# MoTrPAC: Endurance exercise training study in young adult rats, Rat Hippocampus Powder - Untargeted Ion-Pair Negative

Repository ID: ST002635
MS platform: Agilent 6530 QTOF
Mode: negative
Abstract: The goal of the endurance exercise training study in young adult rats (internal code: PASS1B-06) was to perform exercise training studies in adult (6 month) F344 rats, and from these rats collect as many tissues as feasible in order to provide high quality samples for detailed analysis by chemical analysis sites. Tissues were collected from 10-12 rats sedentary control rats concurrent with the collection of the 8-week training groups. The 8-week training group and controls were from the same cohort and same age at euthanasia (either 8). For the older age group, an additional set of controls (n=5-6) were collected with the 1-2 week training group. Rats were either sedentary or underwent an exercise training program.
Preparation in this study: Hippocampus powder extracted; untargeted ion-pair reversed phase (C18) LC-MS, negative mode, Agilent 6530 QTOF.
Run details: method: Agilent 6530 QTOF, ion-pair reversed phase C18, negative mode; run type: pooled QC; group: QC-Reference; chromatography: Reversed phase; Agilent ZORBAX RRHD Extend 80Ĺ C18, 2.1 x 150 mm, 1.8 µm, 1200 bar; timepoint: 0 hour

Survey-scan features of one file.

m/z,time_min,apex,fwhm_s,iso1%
1097.048,14.14,1.6e3,8,-
1073.052,14.14,1.5e3,18,-
1027.023,14.14,1.5e3,11,-
1029.045,14.14,1.4e3,27,-
1128.072,14.14,1.2e3,11,-
1060.056,14.14,1.2e3,17,-
1006.047,14.14,1.2e3,13,-
950.045,14.14,1.1e3,16,84
511.018,14.14,1.1e3,8,-
1034.047,14.14,1.0e3,8,-
978.029,14.14,9.5e2,4,-
909.029,14.14,8.7e2,11,-
760.013,14.14,8.4e2,9,-
920.049,14.14,8.2e2,8,-
852.047,14.14,7.6e2,8,-
1076.045,14.15,1.3e3,5,-
935.020,14.15,9.4e2,8,-
887.018,14.15,7.5e2,9,-
1038.025,14.17,2.3e3,41,78
1135.058,14.17,2.1e3,16,67
1187.059,14.17,2.0e3,18,82
1145.051,14.17,2.0e3,19,-
1115.052,14.17,1.9e3,16,85
1182.060,14.17,1.8e3,9,-
1179.054,14.17,1.7e3,17,-
1125.049,14.17,1.7e3,18,-
1023.048,14.17,1.7e3,27,-
1119.050,14.17,1.7e3,24,-
1147.051,14.17,1.6e3,8,-
1055.045,14.17,1.6e3,24,-
1155.055,14.17,1.6e3,18,-
1025.037,14.17,1.6e3,13,-
1071.041,14.17,1.5e3,17,-
1009.035,14.17,1.5e3,12,-
1104.053,14.17,1.5e3,13,-
954.044,14.17,1.4e3,20,-
976.048,14.17,1.4e3,6,69
985.015,14.17,1.3e3,16,-
1042.041,14.17,1.3e3,8,-
1022.055,14.17,1.2e3,15,-
